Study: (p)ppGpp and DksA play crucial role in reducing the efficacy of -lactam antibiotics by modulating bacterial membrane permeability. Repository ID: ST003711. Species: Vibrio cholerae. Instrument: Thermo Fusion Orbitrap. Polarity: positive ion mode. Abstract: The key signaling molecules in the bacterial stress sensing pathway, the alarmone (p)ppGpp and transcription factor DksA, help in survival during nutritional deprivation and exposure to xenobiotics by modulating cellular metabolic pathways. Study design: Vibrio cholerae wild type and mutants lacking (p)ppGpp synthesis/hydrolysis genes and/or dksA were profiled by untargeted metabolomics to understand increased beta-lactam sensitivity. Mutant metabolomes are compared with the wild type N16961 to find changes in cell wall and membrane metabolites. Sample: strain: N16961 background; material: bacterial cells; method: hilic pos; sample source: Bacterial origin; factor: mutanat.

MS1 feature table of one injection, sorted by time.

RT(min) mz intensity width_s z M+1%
3.99 395.142 1.8e4 9 - -
3.99 219.003 1.2e4 28 - -
3.99 178.035 8.8e3 147 - -
3.99 203.086 8.2e3 186 - -
3.99 217.118 6.3e3 14 - -
4.02 322.295 2.9e4 273 - -
4.02 610.184 1.2e4 165 - -
4.02 354.285 1.0e4 218 - -
4.02 79.990 8.8e3 174 - -
4.02 172.153 6.7e3 197 - -
4.02 236.915 5.2e3 69 - -
4.02 491.268 5.1e3 44 - -
4.05 864.528 1.4e4 39 - -
4.05 280.097 1.1e4 229 - -
4.05 758.222 8.5e3 159 - -
4.05 75.100 5.7e3 39 - -
4.05 358.234 5.0e3 7 - -
4.05 403.111 4.6e3 12 - -
4.05 262.180 4.5e3 34 - -
4.08 484.254 4.7e4 154 - -
4.08 305.269 1.9e4 267 - -
4.08 901.432 9.9e3 39 - -
4.08 485.333 8.1e3 19 - -
4.08 435.645 7.6e3 41 - -
4.08 869.483 6.3e3 32 - -
4.08 828.660 5.9e3 27 - -
4.08 511.194 5.3e3 9 - -
4.08 146.081 5.1e3 27 - -
4.08 454.293 4.6e3 12 - -
4.08 764.349 4.5e3 34 - -
4.11 121.040 2.2e4 11 - -
4.11 264.755 2.1e4 184 - -
4.11 882.500 1.3e4 30 - -
4.11 347.736 1.3e4 46 - -
4.11 908.384 9.8e3 41 - -
4.11 300.278 7.4e3 44 - -
4.11 913.339 7.2e3 23 - -
4.11 235.190 5.5e3 12 - -
4.11 867.486 5.1e3 21 - -
4.11 931.311 4.9e3 25 - -
4.11 846.729 4.9e3 12 - -
4.11 224.793 4.5e3 16 - -
4.14 775.855 3.0e4 11 - -
4.14 817.714 3.0e4 28 - -
4.14 815.717 2.0e4 30 - -
4.14 880.502 1.6e4 32 - -
4.14 821.708 1.6e4 28 - -
4.14 822.669 1.6e4 37 - -
4.14 300.138 1.5e4 35 - -
4.14 136.022 1.5e4 248 - -
4.14 820.672 1.4e4 30 - -
4.14 340.686 1.3e4 80 - -
4.14 260.143 1.2e4 16 - -
4.14 805.734 1.0e4 34 - -
4.14 887.455 9.7e3 44 - -
4.14 823.705 8.9e3 41 - -
4.14 922.361 8.6e3 23 - -
4.14 884.496 8.4e3 30 - -
4.14 889.452 8.2e3 25 - -
4.14 883.460 7.9e3 43 - -
4.14 784.805 7.8e3 32 - -
4.14 453.168 7.4e3 16 - -
4.14 188.128 7.1e3 46 - -
4.14 865.564 6.9e3 28 - -
4.14 140.047 6.8e3 9 - -
4.14 849.590 6.4e3 35 - -
4.14 757.884 6.2e3 18 - -
4.14 196.952 5.2e3 50 - -
4.14 264.253 4.6e3 41 - -
4.17 291.217 4.3e4 343 - -
4.17 88.076 3.3e4 292 - -
4.17 680.480 2.8e4 156 1 55
4.17 798.782 2.6e4 16 - -
4.17 819.711 2.4e4 27 - -
4.17 227.043 2.1e4 25 - -
4.17 259.165 1.9e4 14 - -
4.17 859.573 1.8e4 30 - -
4.17 800.779 1.6e4 28 - -
4.17 861.570 1.5e4 43 - -
4.17 801.740 1.4e4 28 - -
4.17 845.596 1.4e4 30 - -
4.17 842.638 1.4e4 32 - -
4.17 780.811 1.4e4 25 - -
4.17 824.667 1.4e4 32 - -
4.17 663.454 1.3e4 158 1 55
4.17 297.121 1.3e4 11 - -
4.17 857.576 1.3e4 32 - -
4.17 189.087 1.2e4 16 - -
4.17 782.808 1.1e4 30 - -
4.17 225.196 1.1e4 137 - -
4.17 885.458 1.0e4 35 - -
4.17 868.523 1.0e4 25 - -
4.17 834.649 7.9e3 25 - -
4.17 924.358 7.8e3 41 - -
4.17 871.481 7.8e3 34 - -
4.17 825.628 7.5e3 30 - -
4.17 929.313 7.3e3 48 - -
4.17 850.552 7.2e3 43 - -
4.17 189.890 6.5e3 39 - -
4.17 276.253 6.4e3 69 - -
4.17 522.597 6.2e3 60 - -
4.17 905.426 6.1e3 37 - -
4.17 827.625 6.0e3 27 - -
4.17 839.604 6.0e3 11 - -
4.17 211.069 5.9e3 19 - -
4.17 891.449 5.7e3 21 - -
4.17 855.579 5.7e3 21 - -
4.17 275.047 4.9e3 12 - -
4.20 273.048 5.3e4 19 - -
4.20 186.828 2.9e4 62 - -
4.20 843.599 1.5e4 32 - -
4.20 841.602 1.2e4 43 - -
4.20 847.593 1.1e4 30 - -
4.20 862.531 9.8e3 30 - -
4.20 903.429 8.5e3 41 - -
4.20 818.675 7.5e3 37 - -
4.20 860.534 7.2e3 20 - -
4.20 242.077 6.7e3 19 - -
4.20 892.410 6.6e3 30 - -
4.20 538.163 6.5e3 18 - -
4.20 807.730 5.9e3 9 - -
4.20 355.981 5.9e3 19 - -
4.20 266.075 5.2e3 12 - -
4.20 797.746 5.1e3 23 - -
4.20 873.478 4.5e3 23 - -
4.22 246.784 2.4e4 124 - -
4.22 83.061 1.5e4 205 - -
4.22 866.526 1.2e4 32 - -
4.22 203.081 1.1e4 152 - -
4.22 497.598 1.0e4 46 - -
4.22 304.743 9.7e3 55 - -
4.22 480.280 8.8e3 122 - -
4.22 910.381 6.8e3 32 - -
4.22 419.671 5.9e3 50 - -
4.22 532.440 5.7e3 28 - -
4.22 322.180 4.8e3 14 - -
4.25 282.049 3.1e4 25 - -
4.25 350.327 1.9e4 267 - -
4.25 564.338 8.8e3 156 - -
4.25 513.572 8.6e3 34 - -
4.25 354.226 7.7e3 159 - -
4.25 844.635 7.1e3 34 - -
4.25 273.803 6.5e3 83 - -
4.25 172.851 6.5e3 39 - -
4.25 819.363 5.6e3 32 - -
4.25 359.207 4.4e3 16 - -
4.28 138.066 5.5e4 258 1 9
4.28 139.915 2.4e4 106 - -
4.28 437.642 9.8e3 46 - -
4.28 223.972 9.7e3 7 - -
4.28 421.668 9.3e3 46 - -
4.28 439.640 9.1e3 37 - -
4.28 906.387 8.2e3 51 - -
4.28 282.279 6.5e3 124 - -
4.28 899.434 6.0e3 46 - -
4.28 306.272 4.9e3 27 - -
4.28 299.054 4.7e3 34 - -
4.31 114.894 4.5e4 165 - -
4.31 248.781 1.1e4 130 - -
4.31 215.125 9.0e3 160 - -
4.31 427.378 5.8e3 58 - -
4.31 806.695 5.7e3 18 - -
4.31 112.076 4.6e3 16 - -
4.34 250.201 4.5e4 338 1 19
4.34 123.079 3.2e4 241 - -
4.34 308.243 3.1e4 267 - -
4.34 485.258 1.4e4 147 - -
4.34 778.813 8.6e3 44 - -
4.34 368.242 7.8e3 152 - -
4.34 413.217 7.5e3 145 - -
4.34 848.554 6.8e3 39 - -
4.34 99.081 5.7e3 74 - -
4.34 298.726 5.5e3 25 - -
4.34 870.520 5.2e3 23 - -
4.34 291.775 5.1e3 43 - -
4.34 410.205 4.8e3 14 - -
4.34 218.154 4.8e3 44 - -
4.37 796.784 3.3e4 25 - -
4.37 777.852 3.1e4 11 - -
4.37 754.926 2.5e4 9 - -
4.37 773.858 2.4e4 9 - -
4.37 752.929 2.3e4 7 - -
4.37 202.144 2.1e4 32 - -
4.37 756.923 2.1e4 7 - -
4.37 157.122 1.9e4 340 - -
4.37 779.850 1.8e4 7 - -
4.37 372.249 1.7e4 14 - -
4.37 758.920 1.6e4 16 - -
4.37 771.861 1.5e4 11 - -
4.37 750.932 1.0e4 28 - -
4.37 802.776 9.5e3 23 - -
4.37 320.288 8.7e3 159 - -
4.37 761.878 7.9e3 21 - -
4.37 156.984 7.7e3 87 - -
4.37 759.881 7.7e3 21 - -
4.37 284.295 6.4e3 126 - -
4.37 876.508 5.8e3 41 - -
4.37 394.347 5.8e3 50 - -
4.37 482.405 5.2e3 30 - -
4.37 199.206 5.0e3 87 - -
4.40 260.761 5.1e4 181 - -
4.40 136.112 4.2e4 14 - -
4.40 338.688 3.6e4 94 - -
4.40 244.787 2.4e4 99 - -
4.40 263.139 1.2e4 11 - -
4.40 534.291 9.4e3 119 - -
4.40 602.471 8.3e3 30 - -
4.40 569.534 7.0e3 16 - -
4.40 188.069 7.0e3 11 - -
4.40 254.967 6.6e3 44 - -
4.40 638.413 6.6e3 21 - -
4.40 302.746 6.5e3 46 - -
4.40 139.148 6.3e3 32 - -
4.40 75.100 6.0e3 25 - -
4.40 587.505 5.5e3 25 - -
4.40 131.082 5.5e3 35 - -
4.40 645.463 5.3e3 27 - -
4.40 578.317 5.1e3 25 - -
4.40 226.024 4.5e3 21 - -
4.43 262.758 5.5e4 183 - -
4.43 231.134 4.6e4 9 - -
4.43 279.093 4.5e4 269 - -
4.43 269.090 4.3e4 9 - -
4.43 334.693 3.6e4 121 - -
4.43 402.212 3.1e4 12 1 24
4.43 410.623 3.1e4 46 - -
4.43 412.621 2.6e4 46 - -
4.43 213.847 1.6e4 104 - -
4.43 536.166 1.5e4 216 - -
4.43 363.710 1.4e4 48 - -
4.43 558.489 1.3e4 30 - -
4.43 546.509 1.3e4 32 - -
4.43 361.712 1.3e4 58 - -
4.43 253.116 1.2e4 7 - -
4.43 692.377 1.1e4 21 - -
4.43 345.739 1.0e4 37 - -
4.43 170.854 9.9e3 53 - -
4.43 324.711 9.6e3 46 - -
4.43 309.227 9.5e3 202 - -
4.43 376.678 8.6e3 43 - -
4.43 365.707 8.1e3 110 - -
4.43 271.806 7.8e3 106 - -
4.43 676.403 7.8e3 23 - -
4.43 252.181 6.5e3 133 - -
4.43 571.531 6.2e3 34 - -
4.43 990.105 6.2e3 43 - -
4.43 395.293 6.1e3 18 - -
4.43 215.845 5.7e3 50 - -
4.43 142.035 5.7e3 18 - -
4.43 100.076 5.4e3 35 - -
4.43 213.123 5.4e3 9 - -
4.43 222.796 5.2e3 35 - -
4.46 336.691 5.1e4 96 - -
4.46 289.187 3.0e4 9 - -
4.46 234.178 3.0e4 281 - -
4.46 468.582 2.6e4 48 - -
4.46 470.579 2.6e4 46 - -
4.46 94.065 2.0e4 338 - -
4.46 287.780 1.7e4 66 - -
4.46 408.626 1.6e4 46 - -
4.46 446.239 1.5e4 158 - -
4.46 488.551 1.5e4 39 - -
4.46 252.189 1.4e4 266 - -
4.46 542.515 1.3e4 46 - -
4.46 206.067 1.3e4 251 - -
4.46 414.618 1.3e4 43 - -
4.46 482.559 1.2e4 43 - -
4.46 616.447 1.1e4 30 - -
4.46 528.538 9.3e3 41 - -
4.46 636.416 9.2e3 23 - -
4.46 246.127 8.0e3 34 - -
4.46 564.481 6.3e3 35 - -
4.46 450.611 5.9e3 41 - -
4.46 540.517 5.9e3 37 - -
4.46 118.065 5.8e3 34 - -
4.46 123.092 5.3e3 34 - -
4.46 606.465 4.5e3 16 - -
4.49 353.222 2.5e4 165 - -
4.49 486.553 2.2e4 51 - -
4.49 472.577 1.8e4 48 - -
4.49 398.644 1.2e4 43 - -
4.49 452.608 1.1e4 43 - -
4.49 495.601 1.1e4 46 - -
4.49 511.575 7.6e3 41 - -
4.49 600.473 6.4e3 19 - -
4.49 394.076 6.1e3 16 - -
4.49 467.168 5.6e3 18 - -
4.49 974.131 5.2e3 23 - -
4.49 585.508 4.9e3 18 - -
4.52 180.102 2.4e4 28 - -
4.52 544.512 1.8e4 30 - -
4.52 289.777 1.5e4 57 - -
4.52 241.998 1.5e4 21 - -
4.52 279.894 1.3e4 9 - -
4.52 337.853 1.0e4 7 - -
4.52 280.275 9.6e3 14 - -
4.52 429.757 8.1e3 11 - -
4.52 103.054 7.9e3 32 - -
4.52 355.824 7.4e3 7 - -
4.52 362.974 7.0e3 74 - -
4.52 359.984 7.0e3 184 - -
4.52 548.507 6.9e3 34 - -
4.52 423.666 6.7e3 43 - -
4.52 107.070 6.4e3 41 - -
4.52 273.167 6.4e3 14 - -
4.52 187.126 6.0e3 98 - -
4.52 269.211 5.5e3 12 - -
4.52 192.040 5.3e3 16 - -
4.55 560.486 1.6e4 41 - -
4.55 562.483 1.2e4 30 - -
4.55 353.827 9.3e3 11 - -
4.55 333.986 9.1e3 32 - -
4.55 710.348 6.9e3 27 - -
4.55 632.421 6.3e3 28 - -
4.55 357.240 5.3e3 50 - -
4.55 766.310 5.0e3 14 - -
4.55 356.352 4.5e3 18 - -
4.58 260.053 3.4e4 25 - -
4.58 754.926 2.1e4 11 - -
4.58 484.556 2.1e4 44 - -
4.58 777.853 1.8e4 7 - -
4.58 188.825 1.7e4 96 - -
4.58 733.996 1.5e4 7 - -
4.58 620.442 1.3e4 19 - -
4.58 204.087 1.1e4 44 - -
4.58 694.374 1.1e4 27 - -
4.58 634.418 1.1e4 30 - -
4.58 244.079 9.9e3 21 - -
4.58 356.120 9.1e3 11 - -
4.58 622.439 9.0e3 23 - -
4.58 530.535 7.8e3 41 - -
4.58 170.096 7.8e3 182 - -
4.58 604.468 7.8e3 28 - -
4.58 696.371 7.6e3 19 - -
4.58 708.351 7.6e3 21 - -
4.58 490.548 7.3e3 39 - -
4.58 456.603 7.2e3 51 - -
4.58 299.957 6.9e3 14 - -
4.58 685.204 6.3e3 141 - -
4.58 150.006 5.8e3 21 - -
4.58 976.128 5.8e3 19 - -
4.58 690.380 5.8e3 25 - -
4.58 118.123 5.7e3 69 - -
4.58 768.307 5.4e3 12 - -
4.61 392.652 1.7e4 50 - -
4.61 294.291 1.4e4 12 - -
4.61 618.444 1.4e4 27 - -
4.61 678.400 8.1e3 16 - -
4.61 409.916 8.1e3 19 - -
4.61 222.097 7.9e3 25 - -
4.61 764.544 7.5e3 28 - -
4.61 315.931 7.4e3 25 - -
4.61 266.753 7.1e3 50 - -
4.61 474.574 6.7e3 44 - -
4.61 680.398 5.0e3 18 - -
4.61 299.054 4.7e3 28 - -
4.61 178.123 4.6e3 7 - -
4.64 206.101 8.1e3 21 - -
4.64 407.918 7.3e3 27 - -
4.64 409.272 6.7e3 62 - -
4.64 221.138 5.7e3 44 - -
4.64 454.293 4.4e3 25 - -
4.67 158.063 2.2e4 12 - -
4.67 247.217 1.7e4 14 - -
4.67 208.014 1.5e4 28 - -
4.67 721.507 1.5e4 67 - -
4.67 485.334 1.2e4 9 - -
4.67 256.264 6.9e3 152 - -
4.67 318.012 6.9e3 12 - -
4.67 248.956 5.7e3 9 - -
4.70 188.071 2.5e4 25 - -
4.70 701.410 7.2e3 71 - -
4.70 682.488 6.2e3 46 - -
4.70 523.173 5.5e3 30 - -
4.70 133.086 4.8e3 12 - -
4.73 184.133 5.8e4 11 1 13
4.73 205.097 5.5e4 27 - -
4.73 285.083 2.9e4 11 - -
4.73 323.039 2.5e4 9 - -
4.73 382.764 2.3e4 27 - -
4.73 364.793 2.2e4 27 - -
4.73 282.083 1.4e4 25 - -
4.73 153.041 1.3e4 14 - -
4.73 438.725 1.2e4 28 - -
4.73 360.995 9.3e3 9 - -
4.73 243.060 9.0e3 21 - -
4.73 184.144 8.0e3 99 - -
4.73 536.749 7.6e3 23 - -
4.73 530.629 7.1e3 32 - -
4.73 502.770 7.1e3 11 - -
4.73 525.281 6.3e3 35 - -
4.76 162.076 6.6e4 11 - -
4.76 290.860 3.6e4 27 - -
4.76 308.832 2.5e4 27 - -
4.76 159.092 2.4e4 25 - -
4.76 217.118 2.2e4 11 - -
4.76 235.154 2.1e4 269 - -
4.76 255.074 1.8e4 9 - -
4.76 297.217 1.7e4 48 - -
4.76 298.097 1.4e4 82 - -
